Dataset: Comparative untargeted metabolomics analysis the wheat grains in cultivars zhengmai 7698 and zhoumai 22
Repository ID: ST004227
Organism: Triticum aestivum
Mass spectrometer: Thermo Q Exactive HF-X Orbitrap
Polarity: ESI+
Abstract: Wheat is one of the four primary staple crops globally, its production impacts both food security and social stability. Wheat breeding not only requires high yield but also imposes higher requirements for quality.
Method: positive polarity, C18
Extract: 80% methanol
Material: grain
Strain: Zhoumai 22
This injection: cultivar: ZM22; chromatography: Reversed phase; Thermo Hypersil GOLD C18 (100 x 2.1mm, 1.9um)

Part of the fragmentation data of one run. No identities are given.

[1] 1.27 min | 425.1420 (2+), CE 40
mass 112.8960, y 111
mass 114.8934, y 52
mass 192.9997, y 29
mass 196.8789, y 71
mass 208.9730, y 89
mass 212.8519, y 999
mass 212.8751, y 28
mass 213.5157, y 229
mass 213.5420, y 124
mass 214.8502, y 449
mass 216.8486, y 72
mass 250.8071, y 38
mass 251.0318, y 62
mass 251.9258, y 53
mass 300.9499, y 71
mass 310.9625, y 53
mass 365.1081, y 29
mass 388.7419, y 36

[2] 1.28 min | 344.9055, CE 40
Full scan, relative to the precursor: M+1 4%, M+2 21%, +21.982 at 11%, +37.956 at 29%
mass 208.9728, y 50
mass 212.8517, y 999
mass 215.1403, y 22

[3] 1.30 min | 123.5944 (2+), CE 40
mass 58.0658, y 185
mass 59.0739, y 171
mass 62.3868, y 167
mass 67.0549, y 191
mass 78.0631, y 999
mass 92.0786, y 142
mass 95.0495, y 182
mass 102.4155, y 125
mass 117.1027, y 579
mass 141.5343, y 118
mass 155.1179, y 195
mass 183.1496, y 593
mass 215.8539, y 146
mass 215.8653, y 195
mass 215.8879, y 919
mass 215.9104, y 170
mass 215.9247, y 130
mass 229.1535, y 574

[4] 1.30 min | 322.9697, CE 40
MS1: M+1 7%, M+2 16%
mass 84.0813, y 14
mass 88.0397, y 19
mass 114.0552, y 14
mass 132.0654, y 14
mass 186.0764, y 56
mass 204.0876, y 13
mass 211.1076, y 47
mass 212.8527, y 21
mass 214.0443, y 82
mass 230.9223, y 322
mass 230.9490, y 12
mass 247.9132, y 19
mass 262.0139, y 14
mass 269.1128, y 45
mass 279.0416, y 11
mass 300.9510, y 18
mass 305.1354, y 29
mass 322.9695, y 999

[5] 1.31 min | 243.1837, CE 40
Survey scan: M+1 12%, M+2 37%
mass 98.9845, y 33
mass 104.1072, y 999
mass 142.0862, y 29

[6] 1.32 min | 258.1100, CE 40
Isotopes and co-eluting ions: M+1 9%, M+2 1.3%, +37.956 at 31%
mass 60.0815, y 62
mass 86.0970, y 155
mass 104.1073, y 999
mass 125.0000, y 250
mass 184.0736, y 133
mass 258.1103, y 369

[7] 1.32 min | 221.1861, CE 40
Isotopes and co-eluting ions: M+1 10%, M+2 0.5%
mass 104.1073, y 999

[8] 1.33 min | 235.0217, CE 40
mass 118.0863, y 999

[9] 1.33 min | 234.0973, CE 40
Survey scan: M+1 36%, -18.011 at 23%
mass 118.0862, y 999

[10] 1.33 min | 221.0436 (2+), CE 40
mass 86.0970, y 21
mass 104.1073, y 999
mass 105.1107, y 44

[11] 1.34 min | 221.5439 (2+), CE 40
mass 104.1071, y 999
mass 105.1107, y 46

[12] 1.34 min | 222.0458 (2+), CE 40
mass 62.4026, y 21
mass 86.0969, y 314
mass 104.1073, y 999
mass 105.1107, y 883
mass 162.9443, y 347
mass 176.0915, y 40
mass 214.9004, y 116
mass 214.9249, y 57
mass 300.9666, y 39

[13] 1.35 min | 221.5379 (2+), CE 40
mass 104.1070, y 999
mass 105.1106, y 45

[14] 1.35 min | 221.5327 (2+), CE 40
mass 104.1072, y 999
mass 105.1108, y 44

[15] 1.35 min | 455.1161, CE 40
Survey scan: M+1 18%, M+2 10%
mass 112.8959, y 10
mass 214.0727, y 5
mass 216.9765, y 10
mass 217.0014, y 18
mass 300.9670, y 6
mass 455.1161, y 999

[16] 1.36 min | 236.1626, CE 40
mass 118.0863, y 999
mass 119.0899, y 935
mass 120.0908, y 24

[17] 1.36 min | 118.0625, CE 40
mass 58.0658, y 720
mass 59.0737, y 999

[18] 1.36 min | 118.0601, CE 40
mass 58.0659, y 804
mass 59.0737, y 999

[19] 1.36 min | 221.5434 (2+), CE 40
mass 104.1072, y 999
mass 105.1108, y 44

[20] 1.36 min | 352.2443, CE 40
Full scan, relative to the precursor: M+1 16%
mass 118.0864, y 999
mass 119.0905, y 24
mass 214.2164, y 34
mass 214.2433, y 41
mass 235.1654, y 325
mass 272.0647, y 38

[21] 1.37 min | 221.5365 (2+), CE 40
mass 104.1070, y 999
mass 105.1107, y 46

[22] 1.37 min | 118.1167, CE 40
mass 58.0658, y 765
mass 59.0736, y 999
mass 113.0722, y 38

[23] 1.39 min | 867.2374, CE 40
mass 70.9394, y 54
mass 93.0277, y 45
mass 166.1833, y 47
mass 184.1157, y 52
mass 215.9276, y 146
mass 215.9530, y 364
mass 300.9508, y 117
mass 525.1214, y 61
mass 530.3850, y 48
mass 543.1294, y 81
mass 610.9848, y 53
mass 705.1846, y 128
mass 867.2375, y 999

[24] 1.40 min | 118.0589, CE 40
mass 58.0659, y 649
mass 59.0738, y 999
mass 62.5762, y 229

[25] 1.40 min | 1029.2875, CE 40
mass 144.9161, y 40
mass 272.8229, y 50
mass 300.9312, y 82
mass 300.9850, y 159
mass 513.4187, y 43
mass 525.1279, y 60
mass 543.1279, y 90
mass 705.1855, y 72
mass 710.4932, y 54
mass 759.8105, y 46
mass 867.2488, y 71
mass 1029.2931, y 999

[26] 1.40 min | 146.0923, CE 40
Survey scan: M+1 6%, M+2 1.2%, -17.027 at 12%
mass 53.7290, y 919
mass 62.3478, y 990
mass 70.6822, y 999
mass 87.5936, y 999
mass 104.1723, y 872
mass 105.6460, y 833
mass 130.6008, y 926
mass 133.2397, y 991

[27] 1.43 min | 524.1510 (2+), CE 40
mass 85.0289, y 209
mass 97.0288, y 121
mass 127.0391, y 164
mass 170.9965, y 135
mass 182.0336, y 394
mass 191.0389, y 580
mass 200.0444, y 183
mass 219.0177, y 132
mass 261.0283, y 178
mass 263.0602, y 135
mass 272.0652, y 712
mass 272.5672, y 124
mass 353.0915, y 367
mass 362.0968, y 397
mass 434.1182, y 164
mass 443.1231, y 999
mass 443.6251, y 247
mass 524.1495, y 356

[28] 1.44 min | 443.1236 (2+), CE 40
mass 85.0289, y 113
mass 97.0288, y 77
mass 118.0865, y 77
mass 127.0392, y 76
mass 146.0230, y 77
mass 158.9966, y 82
mass 170.9965, y 100
mass 182.0337, y 258
mass 191.0390, y 359
mass 200.0442, y 124
mass 219.0177, y 89
mass 261.0282, y 104
mass 272.0652, y 999
mass 272.5670, y 184
mass 281.0710, y 124
mass 362.0968, y 356
mass 362.5987, y 100
mass 443.1223, y 138

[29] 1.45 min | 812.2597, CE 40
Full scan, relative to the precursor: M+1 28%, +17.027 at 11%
mass 76.0219, y 279
mass 80.0534, y 153
mass 84.0446, y 223
mass 116.0163, y 235
mass 162.0213, y 294
mass 167.9572, y 158
mass 175.8797, y 172
mass 179.0493, y 466
mass 300.9568, y 443
mass 308.0906, y 999
mass 471.1277, y 234
mass 520.6951, y 167

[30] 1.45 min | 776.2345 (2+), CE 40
mass 127.0388, y 133
mass 158.9959, y 115
mass 170.9969, y 102
mass 182.0341, y 194
mass 191.0390, y 547
mass 200.0445, y 208
mass 201.0080, y 123
mass 221.5696, y 189
mass 221.5918, y 110
mass 261.0283, y 197
mass 263.0598, y 181
mass 272.0663, y 505
mass 300.9518, y 260
mass 443.1230, y 750
mass 443.6243, y 256
mass 524.1503, y 999
mass 524.6528, y 306
mass 525.1505, y 99

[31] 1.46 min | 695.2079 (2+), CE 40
mass 103.7180, y 232
mass 122.1516, y 216
mass 122.3187, y 218
mass 191.0389, y 402
mass 208.3034, y 305
mass 216.4457, y 237
mass 272.0650, y 530
mass 300.9482, y 948
mass 300.9894, y 503
mass 443.1230, y 796
mass 443.6228, y 279
mass 484.6155, y 238
mass 508.6922, y 235
mass 524.1485, y 999
mass 524.6508, y 577
mass 711.2425, y 513

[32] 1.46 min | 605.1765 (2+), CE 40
mass 85.0288, y 70
mass 97.0289, y 50
mass 127.0390, y 59
mass 158.9964, y 49
mass 170.9962, y 52
mass 182.0334, y 182
mass 182.9962, y 43
mass 191.0389, y 244
mass 200.0443, y 75
mass 201.0069, y 56
mass 219.0175, y 53
mass 261.0280, y 62
mass 263.0598, y 100
mass 272.0651, y 279
mass 272.5670, y 47
mass 300.9679, y 82
mass 353.0915, y 999
mass 353.5931, y 204

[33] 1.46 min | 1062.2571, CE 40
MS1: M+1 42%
mass 76.0855, y 172
mass 80.9393, y 163
mass 133.0606, y 172
mass 275.9926, y 326
mass 292.2566, y 168
mass 300.9484, y 999
mass 300.9900, y 286
mass 396.0341, y 276
mass 710.3968, y 541
mass 780.4872, y 170

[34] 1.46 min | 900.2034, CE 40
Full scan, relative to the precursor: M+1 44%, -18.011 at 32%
mass 183.8776, y 163
mass 203.9718, y 120
mass 215.9161, y 999
mass 215.9424, y 363
mass 241.7610, y 128
mass 275.9933, y 202
mass 291.9789, y 150
mass 300.9417, y 159
mass 300.9752, y 207
mass 396.0361, y 290
mass 605.9401, y 147

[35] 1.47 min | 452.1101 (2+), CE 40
mass 69.0341, y 327
mass 85.0289, y 999
mass 97.0288, y 316
mass 127.0390, y 856
mass 145.0495, y 564
mass 176.9692, y 180
mass 188.9690, y 218
mass 218.9796, y 191
mass 236.9901, y 276
mass 277.0002, y 133
mass 279.0007, y 751
mass 280.0010, y 153
mass 281.0514, y 449
mass 281.5522, y 123
mass 300.9496, y 141
mass 309.0121, y 160
mass 339.0225, y 294
mass 399.0431, y 317

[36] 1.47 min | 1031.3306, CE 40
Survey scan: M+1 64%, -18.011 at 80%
mass 215.0670, y 999
mass 215.0934, y 360
mass 276.8623, y 117
mass 289.0267, y 124
mass 300.9527, y 313
mass 365.1055, y 147
mass 527.1583, y 146

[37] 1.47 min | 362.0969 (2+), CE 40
mass 69.0341, y 125
mass 85.0289, y 320
mass 97.0288, y 123
mass 127.0391, y 196
mass 145.0495, y 124
mass 146.0231, y 93
mass 158.9965, y 206
mass 170.9965, y 144
mass 182.0337, y 205
mass 191.0389, y 484
mass 200.0442, y 356
mass 201.0071, y 120
mass 219.0178, y 170
mass 261.0283, y 175
mass 272.0653, y 430
mass 281.0706, y 999
mass 281.5725, y 190
mass 362.0970, y 191

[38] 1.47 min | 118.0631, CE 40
mass 56.0212, y 222
mass 58.0658, y 621
mass 59.0736, y 999
mass 107.8932, y 237

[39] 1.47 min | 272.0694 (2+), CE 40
mass 57.0343, y 183
mass 73.0291, y 227
mass 85.0289, y 216
mass 97.0289, y 258
mass 98.9758, y 247
mass 110.0717, y 395
mass 127.0393, y 183
mass 146.0231, y 186
mass 156.0770, y 165
mass 158.9966, y 219
mass 170.9965, y 218
mass 182.0338, y 633
mass 191.0390, y 999
mass 200.0445, y 380
mass 201.0073, y 175
mass 219.0179, y 225
mass 261.0284, y 190
mass 263.0600, y 256

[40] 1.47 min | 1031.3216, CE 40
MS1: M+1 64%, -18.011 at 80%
mass 103.0569, y 202
mass 300.9747, y 999
mass 365.1046, y 474
mass 527.1562, y 681
mass 571.1330, y 213
mass 737.0340, y 261
mass 924.2448, y 200

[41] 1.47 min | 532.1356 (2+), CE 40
mass 85.0289, y 996
mass 91.0396, y 183
mass 97.0288, y 378
mass 127.0391, y 833
mass 145.0496, y 737
mass 163.0601, y 328
mass 174.9691, y 201
mass 186.9692, y 414
mass 198.9690, y 219
mass 216.9794, y 229
mass 234.9900, y 250
mass 276.0036, y 228
mass 277.0006, y 999
mass 280.0512, y 241
mass 307.0103, y 207
mass 337.0224, y 435
mass 370.0819, y 172
mass 397.0426, y 488

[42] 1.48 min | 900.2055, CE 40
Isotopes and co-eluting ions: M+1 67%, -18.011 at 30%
mass 177.8773, y 266
mass 232.9519, y 316
mass 233.9825, y 289
mass 275.9925, y 363
mass 300.9432, y 999
mass 300.9873, y 744
mass 396.0331, y 589
mass 710.0861, y 453

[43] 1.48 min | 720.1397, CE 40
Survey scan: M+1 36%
mass 174.9675, y 424
mass 186.9684, y 542
mass 275.9929, y 814
mass 276.9984, y 530
mass 300.9366, y 528
mass 300.9973, y 663
mass 396.0349, y 999

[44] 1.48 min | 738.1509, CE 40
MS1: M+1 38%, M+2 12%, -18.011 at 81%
mass 72.0813, y 534
mass 118.0855, y 417
mass 144.9589, y 330
mass 180.0604, y 282
mass 186.9695, y 573
mass 222.1581, y 354
mass 232.9414, y 294
mass 275.9908, y 377
mass 289.8254, y 350
mass 300.9615, y 999
mass 396.0296, y 459

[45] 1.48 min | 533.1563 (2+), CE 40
mass 85.0289, y 648
mass 97.0288, y 212
mass 127.0391, y 529
mass 145.0495, y 405
mass 163.0600, y 176
mass 182.0337, y 147
mass 188.9692, y 125
mass 191.0387, y 311
mass 200.0443, y 271
mass 236.9904, y 158
mass 261.0282, y 115
mass 277.0006, y 127
mass 279.0012, y 562
mass 281.0729, y 465
mass 339.0222, y 226
mass 362.0970, y 999
mass 362.5995, y 157
mass 399.0423, y 231

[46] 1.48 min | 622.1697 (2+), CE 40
mass 88.3752, y 28
mass 91.0394, y 102
mass 97.0289, y 195
mass 109.0286, y 43
mass 113.7769, y 25
mass 118.0865, y 999
mass 127.0389, y 416
mass 131.9119, y 28
mass 145.0496, y 543
mass 163.0602, y 509
mass 164.6003, y 29
mass 289.0923, y 57
mass 300.9533, y 205
mass 325.1124, y 272
mass 406.7063, y 31
mass 537.6206, y 30
mass 709.4343, y 68
mass 991.5035, y 32

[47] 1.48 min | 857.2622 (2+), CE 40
mass 182.0334, y 391
mass 272.0653, y 669
mass 300.9432, y 999
mass 300.9870, y 913
mass 338.9756, y 225
mass 353.0898, y 779
mass 353.5949, y 203
mass 550.8603, y 211
mass 605.1714, y 271
mass 710.3157, y 516
mass 1453.2610, y 281

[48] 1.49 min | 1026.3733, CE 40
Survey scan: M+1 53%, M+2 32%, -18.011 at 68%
mass 80.0221, y 101
mass 137.8767, y 111
mass 210.0027, y 103
mass 216.2367, y 999
mass 300.9620, y 331
mass 306.1195, y 115
mass 593.9011, y 125
mass 749.0602, y 125

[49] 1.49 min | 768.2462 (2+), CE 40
mass 138.6394, y 152
mass 217.0379, y 999
mass 217.0627, y 319
mass 245.0512, y 437
mass 256.5307, y 138
mass 267.8291, y 147
mass 300.9632, y 307
mass 305.0740, y 171
mass 354.1094, y 204
mass 435.1312, y 454
mass 516.1647, y 208
mass 717.5646, y 146
mass 732.3602, y 150

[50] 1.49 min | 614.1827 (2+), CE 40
mass 85.0289, y 369
mass 97.0287, y 163
mass 127.0391, y 302
mass 145.0494, y 203
mass 163.0597, y 109
mass 182.0331, y 199
mass 191.0387, y 434
mass 200.0448, y 130
mass 219.0177, y 98
mass 231.0436, y 133
mass 261.0286, y 128
mass 272.0656, y 999
mass 272.5668, y 129
mass 279.0005, y 171
mass 300.9718, y 305
mass 362.0973, y 606
mass 443.1225, y 816
mass 443.6246, y 220

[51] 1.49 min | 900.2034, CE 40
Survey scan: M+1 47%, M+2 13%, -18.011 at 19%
mass 124.0947, y 133
mass 275.9935, y 369
mass 283.3213, y 159
mass 300.9542, y 999
mass 300.9953, y 276
mass 326.7226, y 155
mass 396.0339, y 338
mass 709.6003, y 318
mass 745.2208, y 135

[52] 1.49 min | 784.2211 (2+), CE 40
mass 118.0862, y 207
mass 124.9994, y 186
mass 127.0393, y 653
mass 145.0498, y 635
mass 163.0601, y 503
mass 184.0734, y 999
mass 186.9698, y 175
mass 216.8944, y 737
mass 234.9913, y 145
mass 277.0003, y 229
mass 289.0927, y 120
mass 300.9713, y 158
mass 325.1121, y 532
mass 337.0236, y 131
mass 371.0816, y 110
mass 397.0413, y 109
mass 544.0667, y 101
mass 590.9628, y 105

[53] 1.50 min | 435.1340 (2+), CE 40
mass 69.0342, y 140
mass 73.0291, y 111
mass 85.0289, y 410
mass 97.0289, y 192
mass 127.0391, y 339
mass 145.0497, y 187
mass 155.0188, y 213
mass 174.0451, y 141
mass 183.0503, y 172
mass 185.0297, y 131
mass 245.0508, y 532
mass 246.0529, y 99
mass 264.0766, y 999
mass 264.5775, y 293
mass 265.0773, y 96
mass 273.0828, y 242
mass 305.0717, y 149
mass 354.1080, y 160

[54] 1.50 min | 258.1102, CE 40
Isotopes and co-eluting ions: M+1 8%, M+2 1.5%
mass 60.0816, y 51
mass 86.0970, y 147
mass 104.1072, y 999
mass 125.0000, y 250
mass 184.0736, y 129
mass 258.1103, y 432

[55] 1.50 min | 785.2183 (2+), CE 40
mass 117.6250, y 102
mass 125.0002, y 179
mass 127.0392, y 405
mass 145.0498, y 265
mass 163.0593, y 206
mass 184.0736, y 999
mass 185.0775, y 101
mass 188.9692, y 100
mass 217.6622, y 777
mass 277.0011, y 114
mass 279.0016, y 242
mass 300.9533, y 197
mass 325.1127, y 145
mass 371.0882, y 108
mass 425.4072, y 109
mass 714.4265, y 123
mass 742.6077, y 101
mass 805.6642, y 112

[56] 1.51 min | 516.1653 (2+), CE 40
mass 85.0289, y 754
mass 97.0288, y 300
mass 127.0391, y 544
mass 145.0495, y 396
mass 155.0189, y 364
mass 174.0450, y 229
mass 183.0503, y 233
mass 185.0294, y 247
mass 213.8440, y 324
mass 245.0506, y 999
mass 264.0768, y 807
mass 264.5776, y 215
mass 305.0717, y 337
mass 345.1030, y 465
mass 354.1082, y 811
mass 354.6085, y 214
mass 435.1340, y 325
mass 435.6379, y 166

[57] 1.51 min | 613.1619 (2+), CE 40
mass 85.0292, y 417
mass 97.0289, y 196
mass 127.0391, y 340
mass 131.0452, y 230
mass 145.0497, y 273
mass 177.0329, y 417
mass 185.0385, y 261
mass 191.0400, y 204
mass 217.6796, y 336
mass 217.7059, y 220
mass 231.0435, y 999
mass 235.0208, y 217
mass 272.0660, y 235
mass 276.9986, y 347
mass 355.0738, y 894
mass 443.1203, y 337
mass 484.1160, y 459
mass 613.1574, y 649

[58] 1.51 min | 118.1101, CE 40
mass 58.0659, y 548
mass 59.0737, y 999
mass 59.9401, y 216

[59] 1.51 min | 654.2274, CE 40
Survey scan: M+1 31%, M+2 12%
mass 56.0502, y 128
mass 61.0115, y 116
mass 104.0532, y 282
mass 127.0386, y 109
mass 133.0317, y 317
mass 145.0503, y 115
mass 150.0583, y 768
mass 215.1975, y 999
mass 227.7562, y 89
mass 300.9765, y 251
mass 458.1203, y 78
mass 461.9884, y 77
mass 506.2286, y 83

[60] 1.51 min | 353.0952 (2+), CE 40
mass 57.0343, y 151
mass 73.0291, y 125
mass 85.0290, y 206
mass 97.0289, y 150
mass 127.0392, y 155
mass 158.9965, y 114
mass 170.9966, y 158
mass 182.0337, y 404
mass 182.9968, y 108
mass 191.0389, y 472
mass 201.0072, y 120
mass 219.0180, y 127
mass 236.1492, y 110
mass 261.0280, y 149
mass 263.0601, y 283
mass 272.0652, y 999
mass 272.5672, y 204
mass 353.0916, y 959
